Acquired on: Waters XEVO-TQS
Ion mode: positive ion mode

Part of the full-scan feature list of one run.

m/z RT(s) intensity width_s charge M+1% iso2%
792.698 495 1.3e8 33 - - -
792.762 495 1.3e8 31 - - -
792.314 495 1.3e8 47 - - -
361.511 495 1.3e8 110 - - -
807.935 495 1.3e8 100 - - -
807.807 495 1.3e8 65 - - -
807.743 495 1.3e8 65 - - -
807.679 495 1.3e8 65 - - -
807.615 495 1.3e8 82 - - -
807.871 495 1.3e8 84 - - -
793.082 497 1.3e8 31 - - -
793.147 497 1.3e8 29 - - -
793.211 497 1.3e8 27 - - -
793.275 497 1.3e8 27 - - -
793.339 497 1.3e8 27 - - -
793.403 497 1.3e8 27 - - -
793.531 497 1.3e8 20 - - -
793.018 497 1.3e8 27 - - -
791.994 497 1.3e8 41 - - -
792.826 497 1.3e8 29 - - -
792.890 497 1.3e8 29 - - -
786.040 497 1.3e8 110 - - -
785.912 497 1.3e8 106 - - -
781.879 497 1.3e8 63 - - -
781.815 497 1.3e8 59 - - -
781.751 497 1.3e8 57 - - -
756.080 499 1.3e8 43 - - -
756.016 499 1.3e8 41 - - -
756.144 499 1.3e8 43 - - -
793.467 499 1.3e8 24 - - -
756.848 499 1.3e8 39 - - -
756.784 499 1.3e8 39 - - -
756.720 499 1.3e8 39 - - -
756.656 499 1.3e8 45 - - -
756.592 499 1.3e8 41 - - -
756.528 499 1.3e8 45 - - -
756.464 499 1.3e8 43 - - -
756.400 499 1.3e8 45 - - -
757.744 499 1.3e8 82 - - -
785.848 499 1.3e8 108 - - -
